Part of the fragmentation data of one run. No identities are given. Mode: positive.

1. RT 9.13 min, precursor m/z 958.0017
strong (>30%): 958.0024
medium (5-30%): 940.3067 954.6454 955.3151
weak (<5%): 117.0661 226.9352 240.9540 380.2369 409.2606 438.2829 467.3085 496.8286 525.8525 554.3606 554.8691 670.4642 726.1678 757.5181 842.5737 887.8688 890.9504 898.8922 905.6298 906.2792 910.6127 911.6260 912.8978 913.3684 913.6249 917.1452 925.6388 939.1371 939.6378 939.9691 954.9843 955.6482

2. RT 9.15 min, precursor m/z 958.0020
strong (>30%): 958.0027
medium (5-30%): 525.3475 910.6250 912.8927 939.6385 939.9770 954.6577
weak (<5%): 186.1046 409.7602 467.2988 496.3207 525.8516 554.3710 583.3926 583.8977 641.4471 670.4619 671.4529 724.2410 738.7624 840.8381 855.0923 891.6110 898.6202 905.6182 910.2869 910.8655 911.2830 911.6255 912.6173 913.1452 915.8591 937.1461 940.3091 940.6442 954.9774

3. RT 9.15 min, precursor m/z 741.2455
strong (>30%): 723.9961 724.2476 724.4985 738.5068 738.7583 739.0087 739.2609 739.5087
medium (5-30%): 724.7482 724.9963 725.2484 738.0024 738.2546
weak (<5%): 725.4970

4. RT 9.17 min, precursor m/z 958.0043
strong (>30%): 958.0032
medium (5-30%): 939.9908 940.3079 940.6453 954.6517 954.9953
weak (<5%): 115.0465 186.1043 226.9370 248.1487 409.2567 409.7670 439.2917 467.3077 525.3389 583.3969 699.4802 725.8391 728.5011 820.3075 861.5959 869.8527 871.3356 876.5989 896.5979 905.9633 906.2761 910.9644 912.6535 914.1536 914.4057 925.6423 939.6395 954.3130 955.3284 955.6454

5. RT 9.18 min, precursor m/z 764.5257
strong (>30%): 723.9936 724.2471 724.4970 724.7480 724.9996 744.8454 745.1772 745.5163 761.0222 761.2723 761.5147 761.7626 762.0126 762.2600 764.5233
medium (5-30%): 685.4348 725.2491 725.4984 725.7335 725.8442 744.1667 744.5037 745.8494 746.1836 747.2499 747.4979 747.7442 749.5186 749.7649 750.0106 750.5197 753.5234 760.7705 760.8527 762.5073 763.0104

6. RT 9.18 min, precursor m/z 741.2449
strong (>30%): 723.9959 724.2474 724.4963 738.5062 738.7577 739.0067 739.2596 739.5071
medium (5-30%): 724.7481 724.9996 725.2496 725.4885 738.2532

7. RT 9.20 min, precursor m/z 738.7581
strong (>30%): 723.9940 724.2463 724.4979 738.7565
medium (5-30%): 724.7494 724.9980 725.2542 735.2561 735.5009 735.7607 735.9967 736.2407 736.4934 736.7498 736.9927 737.2462
weak (<5%): 214.9515 240.9515 438.2861 496.3220 519.2536 520.2607 525.3474 554.3724 583.3940 699.4721 699.9646 723.5051 723.7030 725.4929 735.0043 735.1660 735.8321 735.9054 736.1005

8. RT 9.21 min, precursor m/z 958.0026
strong (>30%): 957.9995
medium (5-30%): 954.6315 954.9859 955.6426
weak (<5%): 175.1082 228.9713 583.3893 670.4581 745.1802 757.5114 840.8326 871.8324 876.9310 898.3870 899.1165 910.6230 910.9450 911.6271 938.9424 940.6345

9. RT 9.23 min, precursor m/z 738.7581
strong (>30%): 723.9923 724.2432 724.4984 724.7467 736.2419 736.4930 736.7416 738.7576
medium (5-30%): 186.9767 214.9507 228.9694 240.9541 519.2581 721.7338 724.9993 725.2304 725.4966 735.0995 735.2487 735.4262 735.5081 735.7513 735.9919 736.1440 736.9921 737.2525
weak (<5%): 266.8716 310.9314 350.8586 351.7151 438.2799 467.3082 505.3331 612.4072 670.9561 681.1230

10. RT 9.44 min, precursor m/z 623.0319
strong (>30%): 477.9850 540.0041 558.0145 623.0315
medium (5-30%): 289.9305 331.9430 351.9531 393.9644 413.9699 415.9672 455.9842 457.9785 475.9878 541.0059
weak (<5%): 290.9165 349.9543 353.9448 373.9551

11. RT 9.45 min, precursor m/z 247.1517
strong (>30%): 124.0609
medium (5-30%): 107.0320 120.0554 125.0635 148.0638 154.0482 165.0938
weak (<5%): 83.0291 103.0261

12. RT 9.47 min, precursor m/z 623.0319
strong (>30%): 477.9849 540.0040 558.0160 623.0316
medium (5-30%): 289.9315 329.9484 331.9433 351.9502 353.9459 373.9579 393.9625 413.9711 415.9653 455.9825 457.9806 475.9896 541.0047
weak (<5%): 125.9658 269.9259 287.9336 395.9613

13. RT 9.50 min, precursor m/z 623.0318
strong (>30%): 477.9855 540.0043 558.0148 623.0320
medium (5-30%): 269.9230 289.9308 331.9438 351.9512 393.9644 413.9704 415.9648 455.9820 457.9810 475.9890 541.0066
weak (<5%): 125.9657 290.9149 291.9270 311.9384 329.9483 333.9390 373.9560 395.9599

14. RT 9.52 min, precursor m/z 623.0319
strong (>30%): 477.9850 540.0027 558.0147 623.0305
medium (5-30%): 289.9305 331.9435 351.9487 353.9484 393.9632 413.9700 415.9670 455.9817 457.9762 475.9886 541.0075
weak (<5%): 269.9224 291.9265 311.9383 329.9479 349.9530 373.9588 395.9583 478.9858

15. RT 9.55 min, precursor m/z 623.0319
strong (>30%): 477.9851 540.0033 558.0159 623.0316
medium (5-30%): 289.9322 331.9430 351.9507 393.9641 413.9705 415.9661 455.9816 457.9793 475.9888 541.0064
weak (<5%): 125.9656 269.9234 287.9350 290.9153 291.9265 329.9483 353.9457 373.9539 395.9582

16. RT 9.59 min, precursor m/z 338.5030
strong (>30%): 110.0440 129.0769 244.1504 274.9626 292.9733
medium (5-30%): 70.0316 84.0494 98.9459 111.0461 115.0594 116.9587 120.0543 130.0617 134.9727 147.0895 155.0677 167.0968 168.0902 176.9108 184.0878 203.1060 206.9082 216.9326 217.1155 231.1054 240.1130 245.1539 248.1347 250.9614 252.9585 256.9514 266.1461 271.0613 276.9191 294.9315 331.1071

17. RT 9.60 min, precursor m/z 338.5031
strong (>30%): 98.9460 110.0431 129.0767 244.1497 274.9605 292.9732
medium (5-30%): 70.0318 84.0134 84.0497 102.0252 111.0461 116.9586 120.0544 130.0617 136.0540 139.0982 147.0889 168.0938 176.9156 217.1164 226.1116 226.1369 231.1078 234.9449 240.1157 248.1368 252.9543 256.9492 266.1467 276.9202 296.1487 310.9847 313.0969 313.1796 319.0405 331.1088

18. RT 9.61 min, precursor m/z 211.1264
strong (>30%): 70.0320 98.0303 110.0437 138.1039 154.0514 211.1256
medium (5-30%): 72.0120 83.0300 85.9157 86.0648 90.8716 93.0153 98.9423 114.0639 119.9214 125.0466 127.9285 130.9358 131.9024 131.9501 132.9324 137.0453 138.0289 145.9430 146.9510 148.9518 149.9152 149.9582 150.9458 153.0417 155.1306 156.0550 163.9533 167.1329 183.1264

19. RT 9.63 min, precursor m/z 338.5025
strong (>30%): 110.0431 129.0771 147.0891 244.1505 292.9733
medium (5-30%): 70.0316 83.0297 84.0494 96.0511 98.9463 111.0465 116.9594 120.0543 130.0605 134.9713 138.0407 139.0988 148.0917 155.0685 167.0954 168.0932 184.0884 216.9303 217.1158 226.1395 231.1087 240.1176 249.1204 256.9504 266.1463 271.0566 274.9621 276.9915 313.1736 319.0396 331.1057

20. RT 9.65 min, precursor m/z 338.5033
strong (>30%): 110.0437 147.0897 244.1495 292.9720
medium (5-30%): 70.0314 84.0129 84.0497 93.0140 98.9460 104.0241 115.0613 116.9585 120.0542 129.0768 130.0607 139.0988 155.0717 161.0850 167.0957 168.0910 203.1021 217.1156 226.1121 226.1352 231.1090 240.1121 245.1556 248.1384 256.9509 266.1468 274.1400 274.9617 276.9908 313.0914 313.1757 319.0396

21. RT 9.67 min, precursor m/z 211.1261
strong (>30%): 70.0309 110.0434 138.1035
medium (5-30%): 72.0112 83.0291 86.0653 90.8728 91.0242 93.0143 95.0296 98.0294 98.9465 112.0588 114.0647 127.0597 131.9061 132.9344 149.9194 150.9147 150.9464 153.0429 154.0505 155.0570 155.1304 156.0544 183.1294 211.1262
weak (<5%): 70.9246 82.0201 109.0471 113.0601 117.9057 152.0458

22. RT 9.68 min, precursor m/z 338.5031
strong (>30%): 70.0310 110.0440 244.1506 292.9738
medium (5-30%): 84.0499 98.9468 116.9602 120.0544 129.0761 130.0610 147.0887 155.0701 167.0981 168.0907 186.1053 217.1150 231.1057 240.1138 245.1523 249.1163 256.9488 266.1494 274.9622 313.0952 313.1775 331.1070
weak (<5%): 84.0131 93.0132 111.0482 134.9706 139.0988 195.0935 226.1392 245.1122

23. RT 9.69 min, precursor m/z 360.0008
strong (>30%): 110.0442 256.9488 274.9623 292.9735
medium (5-30%): 70.0315 84.0493 98.9462 104.0317 116.9594 120.0535 129.0764 130.0795 136.0515 167.0025 211.0994 216.9308 231.1082 234.9422 235.1029 252.9561 260.9467 293.9753 310.9849 317.0446
weak (<5%): 84.0127 86.0654 157.0843 167.0700 197.1082 202.9152 212.9374 214.9320 228.1287 254.1065 318.0537

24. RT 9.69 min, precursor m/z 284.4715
strong (>30%): 110.0434 156.0545 211.1013 235.1032
medium (5-30%): 70.0311 84.0498 98.9445 111.0484 115.0591 116.9585 120.0542 129.0772 138.0401 152.0474 162.0798 166.0422 169.0822 185.0833 207.1080 228.1272 231.1086 249.1284 253.1146 278.9590
weak (<5%): 93.0146 112.0589 172.9222

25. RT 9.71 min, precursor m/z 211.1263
strong (>30%): 70.0314 110.0434 138.1030
medium (5-30%): 81.0144 82.0203 83.0282 86.0663 93.0151 94.0162 98.0303 114.0631 131.9059 132.9352 150.9439 154.0507 155.1339 156.0533 162.0801 183.1266 194.0993 211.1267
weak (<5%): 112.0593 120.0278 125.0474 130.9399

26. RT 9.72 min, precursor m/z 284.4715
strong (>30%): 110.0434 156.0544 211.1010 235.1031
medium (5-30%): 70.0318 83.0280 84.0492 98.9459 111.0472 112.0599 129.0761 152.0485 162.0806 166.0387 169.0755 185.0839 207.1066 212.1037 217.0893 228.1275 253.1149
weak (<5%): 93.0151 97.0469 120.0555 157.0553 189.0955 194.0726 231.1084 249.1315 260.9425

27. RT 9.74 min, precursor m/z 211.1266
strong (>30%): 70.0316 110.0435
medium (5-30%): 83.0294 93.0143 95.0314 98.0315 114.0649 138.1035 150.9480 154.0509 156.0548 183.1290 211.1261
weak (<5%): 82.0201 86.0651 152.0492 162.0789

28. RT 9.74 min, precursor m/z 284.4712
strong (>30%): 110.0433 156.0545 211.1011
medium (5-30%): 70.0317 83.0282 111.0476 115.0595 162.0808 166.0384 169.0782 185.0848 207.1054 217.0910 228.1289 235.1031 253.1142
weak (<5%): 95.0309 112.0586 129.0766 236.1087

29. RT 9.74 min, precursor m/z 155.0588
strong (>30%): 72.9041 90.9173 132.9342 150.9464 155.0578
medium (5-30%): 68.9296 70.0303 70.9242 74.9034 82.0341 83.0408 98.0296 98.9468 99.0635 100.9139 108.9311 109.0471 116.9602 127.0607 131.9357 131.9480 142.9285 148.9494
weak (<5%): 113.9367 114.9210 130.9381

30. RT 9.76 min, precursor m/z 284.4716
strong (>30%): 110.0434 156.0537 211.1016
medium (5-30%): 70.0320 83.0290 111.0469 115.0594 152.0473 162.0799 166.0399 169.0779 185.0832 207.1061 212.1029 217.0910 228.1285 231.1105 235.1025 253.1142
weak (<5%): 112.0591

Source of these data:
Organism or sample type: Paenibacillus
MS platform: impact HD
Study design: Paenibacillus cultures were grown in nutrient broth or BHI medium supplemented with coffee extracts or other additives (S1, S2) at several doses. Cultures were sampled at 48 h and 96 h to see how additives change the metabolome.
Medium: Nutrient Broth
Treatment: no additive
Time: 48 h
Material: bacterial culture extract
Data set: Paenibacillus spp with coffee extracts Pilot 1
